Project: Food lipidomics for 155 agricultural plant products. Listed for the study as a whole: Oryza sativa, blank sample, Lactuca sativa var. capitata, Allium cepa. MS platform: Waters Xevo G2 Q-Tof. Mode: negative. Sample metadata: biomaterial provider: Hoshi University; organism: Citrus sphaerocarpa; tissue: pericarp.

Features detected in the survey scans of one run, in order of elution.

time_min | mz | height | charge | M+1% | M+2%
1.14 | 144.882 | 3.0e2 | - | - | -
1.14 | 134.036 | 1.5e2 | - | - | -
1.15 | 121.037 | 2.1e2 | - | - | -
1.15 | 192.021 | 3.0e2 | - | - | -
1.15 | 182.837 | 2.2e2 | - | - | -
1.15 | 148.053 | 1.8e2 | - | - | -
1.17 | 309.173 | 5.5e2 | - | - | -
1.17 | 139.952 | 2.7e2 | - | - | -
1.17 | 183.947 | 1.9e2 | - | - | -
1.18 | 109.040 | 3.5e2 | - | - | -
1.18 | 155.947 | 2.2e2 | - | - | -
1.18 | 293.213 | 4.7e2 | - | - | -
1.18 | 435.965 | 2.7e2 | - | - | -
1.18 | 173.014 | 1.6e2 | - | - | -
1.20 | 147.939 | 2.6e2 | - | - | -
1.20 | 121.042 | 3.1e2 | - | - | -
1.21 | 318.716 | 1.8e2 | - | - | -
1.22 | 192.026 | 2.3e2 | - | - | -
1.22 | 173.009 | 3.0e2 | - | - | -
1.22 | 136.051 | 2.0e2 | - | - | -
1.23 | 142.884 | 4.2e2 | - | - | -
1.23 | 447.945 | 1.6e2 | - | - | -
1.23 | 121.037 | 2.4e2 | - | - | -
1.23 | 177.914 | 1.6e2 | - | - | -
1.24 | 257.821 | 3.1e2 | - | - | -
1.24 | 219.848 | 2.2e2 | - | - | -
1.24 | 129.020 | 2.1e2 | - | - | -
1.25 | 235.920 | 2.8e2 | - | - | -
1.25 | 389.960 | 1.9e2 | - | - | -
1.26 | 221.844 | 3.4e2 | - | - | -
1.26 | 192.020 | 2.6e2 | - | - | -
1.27 | 633.411 | 4.7e2 | - | - | -
1.28 | 107.023 | 2.2e2 | - | - | -
1.29 | 195.814 | 1.6e2 | - | - | -
1.30 | 183.945 | 1.6e2 | - | - | -
1.30 | 310.970 | 2.4e2 | - | - | -
1.31 | 109.041 | 5.3e2 | - | - | -
1.31 | 192.023 | 2.6e2 | - | - | -
1.32 | 195.811 | 2.4e2 | - | - | -
1.32 | 123.055 | 1.3e2 | - | - | -
1.32 | 474.263 | 3.1e2 | - | - | -
1.32 | 173.008 | 2.1e2 | - | - | -
1.33 | 562.316 | 2.6e2 | - | - | -
1.33 | 182.834 | 1.6e2 | - | - | -
1.34 | 109.037 | 3.8e2 | - | - | -
1.34 | 279.905 | 3.4e2 | - | - | -
1.34 | 147.939 | 1.5e2 | - | - | -
1.35 | 633.395 | 5.4e2 | - | - | -
1.35 | 115.004 | 4.2e2 | - | - | -
1.35 | 284.173 | 3.1e2 | - | - | -
1.36 | 148.053 | 3.2e2 | - | - | -
1.36 | 106.045 | 2.0e2 | - | - | -
1.36 | 235.917 | 2.7e2 | - | - | -
1.37 | 121.041 | 1.7e2 | - | - | -
1.37 | 125.872 | 1.3e2 | - | - | -
1.37 | 219.841 | 3.8e2 | - | - | -
1.38 | 562.314 | 2.3e2 | - | - | -
1.38 | 129.019 | 1.4e2 | - | - | -
1.38 | 183.949 | 2.6e2 | - | - | -
1.38 | 324.704 | 2.2e2 | - | - | -
1.39 | 320.718 | 4.7e2 | - | - | -
1.39 | 221.846 | 2.0e2 | - | - | -
1.39 | 192.021 | 2.6e2 | - | - | -
1.39 | 142.883 | 2.6e2 | - | - | -
1.39 | 158.970 | 1.7e2 | - | - | -
1.40 | 123.056 | 1.6e2 | - | - | -
1.40 | 115.000 | 3.3e2 | - | - | -
1.40 | 120.058 | 2.0e2 | - | - | -
1.40 | 284.168 | 3.1e2 | - | - | -
1.41 | 144.881 | 3.0e2 | - | - | -
1.41 | 284.176 | 2.4e2 | - | - | -
1.41 | 130.041 | 1.7e2 | - | - | -
1.41 | 407.192 | 4.2e2 | - | - | -
1.41 | 488.872 | 3.2e2 | - | - | -
1.41 | 355.068 | 1.7e2 | - | - | -
1.42 | 197.806 | 2.8e2 | - | - | -
1.42 | 474.260 | 4.4e2 | - | - | -
1.42 | 192.023 | 4.3e2 | - | - | -
1.43 | 177.918 | 2.2e2 | - | - | -
1.43 | 320.718 | 3.0e2 | - | - | -
1.43 | 408.194 | 2.0e2 | - | - | -
1.44 | 279.908 | 3.0e2 | - | - | -
1.46 | 293.180 | 3.2e2 | - | - | -
1.46 | 107.026 | 2.4e2 | - | - | -
1.47 | 322.716 | 3.3e2 | - | - | -
1.47 | 194.905 | 1.7e2 | - | - | -
1.47 | 173.013 | 2.7e2 | - | - | -
1.47 | 647.419 | 2.0e2 | - | - | -
1.48 | 182.837 | 2.1e2 | - | - | -
1.48 | 671.468 | 1.4e2 | - | - | -
1.49 | 199.945 | 2.8e2 | - | - | -
1.49 | 136.047 | 2.0e2 | - | - | -
1.50 | 385.080 | 1.7e2 | - | - | -
1.50 | 320.715 | 3.7e2 | - | - | -
1.50 | 199.938 | 2.2e2 | - | - | -
1.51 | 192.021 | 4.9e2 | - | - | -
1.51 | 158.973 | 6.3e2 | - | - | -
1.51 | 109.040 | 5.0e2 | - | - | -
1.52 | 144.879 | 2.2e2 | - | - | -
1.52 | 142.881 | 2.9e2 | - | - | -
1.52 | 318.721 | 2.2e2 | - | - | -
1.53 | 559.323 | 1.5e2 | - | - | -
1.54 | 199.805 | 1.7e2 | - | - | -
1.54 | 162.841 | 1.6e2 | - | - | -
1.54 | 195.808 | 4.3e2 | - | - | -
1.54 | 197.804 | 3.5e2 | - | - | -
1.54 | 235.919 | 2.4e2 | - | - | -
1.54 | 99.929 | 1.5e2 | - | - | -
1.55 | 173.008 | 5.2e2 | - | - | -
1.55 | 107.026 | 2.6e2 | - | - | -
1.55 | 255.830 | 2.0e2 | - | - | -
1.55 | 326.193 | 1.8e2 | - | - | -
1.56 | 200.949 | 3.4e2 | - | - | -
1.56 | 281.907 | 2.4e2 | - | - | -
1.56 | 112.012 | 1.7e2 | - | - | -
1.56 | 142.885 | 1.6e2 | - | - | -
1.56 | 257.819 | 4.1e2 | - | - | -
1.56 | 183.949 | 3.6e2 | - | - | -
1.56 | 221.907 | 2.5e2 | - | - | -
1.56 | 717.443 | 2.0e2 | - | - | -
1.56 | 179.903 | 2.0e2 | - | - | -
1.56 | 129.019 | 2.7e2 | - | - | -
1.56 | 231.933 | 1.8e2 | - | - | -
1.57 | 147.938 | 5.4e2 | - | - | -
1.57 | 320.714 | 5.1e2 | - | - | -
1.57 | 182.837 | 2.1e2 | - | - | -
1.57 | 182.841 | 2.2e2 | - | - | -
1.57 | 589.408 | 1.9e2 | - | - | -
1.58 | 635.408 | 3.2e2 | - | - | -
1.58 | 157.931 | 1.6e2 | - | - | -
1.58 | 310.967 | 1.5e2 | - | - | -
1.58 | 115.006 | 5.4e2 | - | - | -
1.58 | 162.839 | 2.3e2 | - | - | -
1.58 | 169.878 | 1.4e2 | - | - | -
1.59 | 155.950 | 3.5e2 | - | - | -
1.59 | 647.403 | 2.2e2 | - | - | -
1.59 | 193.023 | 1.6e2 | - | - | -
1.60 | 318.719 | 2.2e2 | - | - | -
1.60 | 806.449 | 2.0e2 | - | - | -
1.60 | 139.956 | 4.6e2 | - | - | -
1.60 | 197.807 | 4.0e2 | - | - | -
1.60 | 635.420 | 2.6e2 | - | - | -
1.60 | 192.020 | 2.5e2 | - | - | -
1.60 | 187.941 | 2.2e2 | - | - | -
1.61 | 177.914 | 3.0e2 | - | - | -
1.61 | 144.882 | 2.7e2 | - | - | -
1.61 | 219.841 | 5.3e2 | - | - | -
1.61 | 320.723 | 3.4e2 | - | - | -
1.61 | 807.471 | 2.1e2 | - | - | -
1.62 | 144.921 | 2.6e2 | - | - | -
1.62 | 299.195 | 1.8e2 | - | - | -
1.62 | 148.053 | 1.4e2 | - | - | -
1.62 | 199.795 | 2.1e2 | - | - | -
1.62 | 477.276 | 1.9e2 | - | - | -
1.63 | 147.937 | 1.5e2 | - | - | -
1.63 | 121.038 | 2.4e2 | - | - | -
1.65 | 320.716 | 4.3e2 | - | - | -
1.65 | 142.886 | 2.1e2 | - | - | -
1.65 | 137.007 | 2.0e2 | - | - | -
1.65 | 182.839 | 1.4e2 | - | - | -
1.66 | 318.720 | 2.1e2 | - | - | -
1.66 | 699.447 | 3.4e2 | - | - | -
1.66 | 666.060 | 2.5e2 | - | - | -
1.66 | 139.959 | 1.4e2 | - | - | -
1.67 | 435.957 | 3.5e2 | - | - | -
1.67 | 130.039 | 1.8e2 | - | - | -
1.68 | 158.976 | 3.8e2 | - | - | -
1.69 | 322.713 | 5.2e2 | - | - | -
1.69 | 195.813 | 1.8e2 | - | - | -
1.69 | 101.934 | 1.6e2 | - | - | -
1.69 | 155.951 | 1.6e2 | - | - | -
1.69 | 121.041 | 1.5e2 | - | - | -
1.70 | 173.009 | 3.6e2 | - | - | -
1.70 | 115.001 | 3.3e2 | - | - | -
1.70 | 187.941 | 1.7e2 | - | - | -
1.70 | 134.895 | 1.6e2 | - | - | -
1.70 | 564.325 | 3.0e2 | - | - | -
1.71 | 118.924 | 2.0e2 | - | - | -
1.71 | 134.036 | 1.8e2 | - | - | -
1.71 | 477.284 | 4.2e2 | - | - | -
1.71 | 257.816 | 1.7e2 | - | - | -
1.71 | 116.928 | 1.6e2 | - | - | -
1.71 | 199.943 | 1.6e2 | - | - | -
1.72 | 279.904 | 3.6e2 | - | - | -
1.73 | 219.841 | 4.9e2 | - | - | -
1.73 | 339.195 | 1.4e2 | - | - | -
1.74 | 144.920 | 3.6e2 | - | - | -
1.74 | 147.938 | 2.3e2 | - | - | -
1.74 | 137.008 | 2.0e2 | - | - | -
1.74 | 184.948 | 1.4e2 | - | - | -
1.74 | 192.024 | 2.3e2 | - | - | -
1.75 | 195.817 | 2.5e2 | - | - | -
1.76 | 158.973 | 3.4e2 | - | - | -
1.76 | 116.929 | 2.5e2 | - | - | -
1.76 | 257.821 | 1.7e2 | - | - | -
1.76 | 130.041 | 1.4e2 | - | - | -
1.77 | 195.809 | 1.9e2 | - | - | -
1.78 | 339.199 | 6.1e2 | - | - | -
1.78 | 106.039 | 2.9e2 | - | - | -
1.79 | 318.719 | 3.2e2 | - | - | -
1.79 | 320.718 | 4.4e2 | - | - | -
1.79 | 101.935 | 3.6e2 | - | - | -
1.79 | 487.292 | 5.6e2 | - | - | -
1.79 | 115.003 | 2.7e2 | - | - | -
1.79 | 155.949 | 2.5e2 | - | - | -
1.79 | 187.943 | 2.0e2 | - | - | -
1.81 | 324.708 | 2.9e2 | - | - | -
1.81 | 173.013 | 2.5e2 | - | - | -
1.81 | 829.457 | 1.8e2 | - | - | -
1.82 | 133.013 | 5.7e2 | - | - | -
1.82 | 510.859 | 1.4e2 | - | - | -
1.83 | 221.845 | 2.0e2 | - | - | -
1.83 | 101.935 | 1.9e2 | - | - | -
1.84 | 405.171 | 3.2e2 | - | - | -
1.84 | 769.448 | 2.0e2 | - | - | -
1.85 | 646.122 | 3.2e2 | - | - | -
1.85 | 118.924 | 1.9e2 | - | - | -
1.86 | 183.947 | 3.6e2 | - | - | -
1.87 | 109.042 | 5.6e2 | - | - | -
1.87 | 401.236 | 3.7e2 | - | - | -
1.87 | 649.433 | 2.5e2 | - | - | -
1.87 | 107.025 | 2.4e2 | - | - | -
1.87 | 147.937 | 2.2e2 | - | - | -
1.88 | 195.808 | 3.3e2 | - | - | -
1.88 | 192.023 | 4.3e2 | - | - | -
1.89 | 541.337 | 2.1e2 | - | - | -
1.89 | 219.849 | 2.8e2 | - | - | -
1.90 | 221.843 | 3.2e2 | - | - | -
1.90 | 447.955 | 2.0e2 | - | - | -
1.90 | 200.860 | 1.6e2 | - | - | -
1.90 | 540.334 | 5.7e2 | - | - | -
1.90 | 162.840 | 1.9e2 | - | - | -
1.91 | 401.234 | 5.1e2 | - | - | -
1.91 | 134.892 | 1.7e2 | - | - | -
1.91 | 101.931 | 1.3e2 | - | - | -
1.91 | 199.804 | 3.0e2 | - | - | -
1.91 | 322.712 | 2.6e2 | - | - | -
1.91 | 699.449 | 1.3e2 | - | - | -
1.92 | 130.044 | 2.0e2 | - | - | -
1.92 | 830.487 | 1.5e2 | - | - | -
1.93 | 219.849 | 3.6e2 | - | - | -
1.93 | 144.879 | 2.9e2 | - | - | -
1.93 | 699.449 | 3.4e2 | - | - | -
1.93 | 195.809 | 2.1e2 | - | - | -
1.94 | 829.469 | 2.9e2 | - | - | -
1.94 | 697.417 | 2.4e2 | - | - | -
1.94 | 116.926 | 2.0e2 | - | - | -
1.94 | 155.951 | 1.4e2 | - | - | -
1.95 | 109.040 | 5.0e2 | - | - | -
1.96 | 279.904 | 2.5e2 | - | - | -
1.96 | 133.010 | 4.8e2 | - | - | -
1.96 | 115.004 | 3.1e2 | - | - | -
1.96 | 221.841 | 2.5e2 | - | - | -
1.96 | 698.436 | 3.4e2 | - | - | -
1.96 | 173.006 | 2.3e2 | - | - | -
1.97 | 200.864 | 1.4e2 | - | - | -
1.97 | 192.021 | 3.2e2 | - | - | -
1.97 | 199.938 | 2.3e2 | - | - | -
1.98 | 147.943 | 1.6e2 | - | - | -
1.98 | 182.834 | 1.4e2 | - | - | -
2.00 | 129.020 | 3.4e2 | - | - | -
2.00 | 322.717 | 4.7e2 | - | - | -
2.00 | 221.841 | 5.0e2 | - | - | -
2.00 | 255.824 | 2.4e2 | - | - | -
2.00 | 235.921 | 1.5e2 | - | - | -
2.01 | 144.880 | 3.6e2 | - | - | -
2.01 | 136.052 | 2.8e2 | - | - | -
2.01 | 566.356 | 1.8e2 | - | - | -
2.02 | 115.004 | 2.6e2 | - | - | -
2.02 | 257.819 | 2.0e2 | - | - | -
2.02 | 695.478 | 2.0e2 | - | - | -
2.03 | 675.452 | 3.0e2 | - | - | -
2.03 | 101.935 | 1.3e2 | - | - | -
2.03 | 144.886 | 4.9e2 | - | - | -
2.04 | 200.857 | 1.6e2 | - | - | -
2.04 | 121.042 | 1.6e2 | - | - | -
2.04 | 142.880 | 1.6e2 | - | - | -
2.04 | 192.025 | 3.1e2 | - | - | -
2.05 | 162.841 | 3.0e2 | - | - | -
2.05 | 183.951 | 2.5e2 | - | - | -
2.05 | 479.305 | 3.2e2 | - | - | -
2.05 | 320.723 | 3.1e2 | - | - | -
2.06 | 653.441 | 2.7e2 | - | - | -
2.06 | 219.845 | 4.0e2 | - | - | -
2.07 | 195.813 | 2.0e2 | - | - | -
2.07 | 435.962 | 1.4e2 | - | - | -
2.07 | 279.910 | 2.1e2 | - | - | -
2.07 | 654.439 | 1.9e2 | - | - | -
2.07 | 123.055 | 1.8e2 | - | - | -
2.07 | 255.823 | 1.8e2 | - | - | -
2.08 | 689.455 | 3.6e2 | - | - | -
2.08 | 675.438 | 2.7e2 | - | - | -
2.09 | 101.934 | 2.1e2 | - | - | -
2.09 | 144.881 | 4.1e2 | - | - | -
2.09 | 221.902 | 3.3e2 | - | - | -
2.10 | 671.463 | 2.8e2 | - | - | -
2.11 | 322.709 | 3.5e2 | - | - | -
2.11 | 144.920 | 2.2e2 | - | - | -
2.11 | 447.963 | 1.3e2 | - | - | -
2.12 | 147.940 | 2.3e2 | - | - | -
2.12 | 219.849 | 3.1e2 | - | - | -
2.13 | 279.907 | 2.8e2 | - | - | -
2.13 | 160.843 | 1.7e2 | - | - | -
2.13 | 691.415 | 1.6e2 | - | - | -
2.13 | 285.946 | 1.3e2 | - | - | -
2.13 | 695.472 | 1.3e2 | - | - | -
2.13 | 299.203 | 2.9e2 | - | - | -
2.13 | 107.026 | 2.7e2 | - | - | -
2.13 | 106.041 | 2.3e2 | - | - | -
2.14 | 195.808 | 2.8e2 | - | - | -
2.15 | 133.013 | 6.3e2 | - | - | -
2.15 | 320.720 | 3.6e2 | - | - | -
2.15 | 219.843 | 3.1e2 | - | - | -
2.16 | 600.352 | 4.1e2 | - | - | -
2.16 | 724.352 | 2.3e2 | - | - | -
2.16 | 628.373 | 1.7e2 | - | - | -
2.16 | 602.349 | 1.6e2 | - | - | -
2.16 | 717.448 | 1.4e2 | - | - | -
2.17 | 810.317 | 1.5e2 | - | - | -
2.18 | 144.883 | 2.1e2 | - | - | -
2.18 | 193.018 | 1.9e2 | - | - | -
2.18 | 662.331 | 1.8e2 | - | - | -
2.19 | 192.022 | 4.8e2 | - | - | -
2.19 | 173.009 | 1.7e2 | - | - | -
2.21 | 907.282 | 1.4e2 | - | - | -
2.21 | 263.895 | 1.3e2 | - | - | -
2.22 | 671.455 | 2.2e2 | - | - | -
2.22 | 602.336 | 2.1e2 | - | - | -
2.22 | 195.811 | 4.6e2 | - | - | -
2.22 | 627.364 | 3.9e2 | - | - | -
2.22 | 115.004 | 2.5e2 | - | - | -
2.23 | 183.942 | 1.6e2 | - | - | -
2.23 | 653.437 | 5.0e2 | - | - | -
2.23 | 197.809 | 4.2e2 | - | - | -
2.23 | 693.435 | 2.2e2 | - | - | -
2.23 | 182.842 | 1.3e2 | - | - | -
2.23 | 138.022 | 1.3e2 | - | - | -
2.24 | 662.340 | 3.6e2 | - | - | -
2.25 | 654.451 | 1.7e2 | - | - | -
2.25 | 129.017 | 1.4e2 | - | - | -
2.25 | 756.398 | 1.3e2 | - | - | -
2.25 | 671.482 | 1.4e2 | - | - | -
2.26 | 655.466 | 3.5e2 | - | - | -
2.26 | 167.875 | 1.5e2 | - | - | -
2.26 | 133.042 | 1.3e2 | - | - | -
2.26 | 702.466 | 6.1e2 | - | - | -
2.26 | 118.924 | 3.6e2 | - | - | -
2.26 | 219.850 | 2.9e2 | - | - | -
2.26 | 627.362 | 3.6e2 | - | - | -
2.26 | 185.044 | 1.5e2 | - | - | -
2.27 | 700.461 | 1.8e2 | - | - | -
2.27 | 144.922 | 2.6e2 | - | - | -
2.28 | 219.845 | 4.4e2 | - | - | -
2.28 | 695.454 | 2.2e2 | - | - | -
2.28 | 721.481 | 1.3e2 | - | - | -
2.28 | 550.354 | 2.3e2 | - | - | -
2.28 | 101.936 | 2.2e2 | - | - | -
2.28 | 137.010 | 1.5e2 | - | - | -
2.29 | 173.013 | 2.8e2 | - | - | -
2.29 | 142.876 | 3.7e2 | - | - | -
2.29 | 221.843 | 2.6e2 | - | - | -
2.29 | 115.005 | 2.2e2 | - | - | -
2.29 | 318.720 | 1.5e2 | - | - | -
2.31 | 116.927 | 1.8e2 | - | - | -
2.31 | 655.466 | 3.3e2 | - | - | -
2.31 | 147.938 | 2.4e2 | - | - | -
2.31 | 656.461 | 2.2e2 | - | - | -
2.32 | 101.927 | 2.6e2 | - | - | -
2.32 | 177.900 | 1.7e2 | - | - | -
2.32 | 320.713 | 3.7e2 | - | - | -
2.32 | 121.037 | 2.4e2 | - | - | -
2.33 | 197.805 | 4.1e2 | - | - | -
2.33 | 279.904 | 2.0e2 | - | - | -
2.34 | 142.880 | 1.7e2 | - | - | -
2.34 | 115.002 | 1.6e2 | - | - | -
2.34 | 134.035 | 1.6e2 | - | - | -
2.35 | 183.945 | 2.2e2 | - | - | -
2.35 | 144.923 | 2.9e2 | - | - | -
2.35 | 324.718 | 3.2e2 | - | - | -
2.36 | 200.861 | 3.1e2 | - | - | -
2.36 | 111.013 | 4.7e2 | - | - | -
2.37 | 173.009 | 3.5e2 | - | - | -
2.37 | 257.824 | 3.4e2 | - | - | -
2.37 | 183.949 | 2.0e2 | - | - | -
2.37 | 281.903 | 1.4e2 | - | - | -
2.38 | 720.474 | 1.7e2 | - | - | -
2.38 | 124.045 | 1.6e2 | - | - | -
2.39 | 109.038 | 4.7e2 | - | - | -
2.39 | 695.466 | 3.4e2 | - | - | -
2.39 | 278.215 | 1.8e2 | - | - | -
2.39 | 635.437 | 4.0e2 | - | - | -
2.39 | 691.447 | 3.6e2 | - | - | -
2.40 | 197.804 | 6.0e2 | - | - | -
2.40 | 219.850 | 3.1e2 | - | - | -
2.40 | 101.933 | 2.1e2 | - | - | -
2.40 | 192.022 | 1.9e2 | - | - | -
2.40 | 116.928 | 1.9e2 | - | - | -
2.40 | 121.042 | 1.6e2 | - | - | -
2.40 | 279.908 | 3.1e2 | - | - | -
2.40 | 144.879 | 2.8e2 | - | - | -
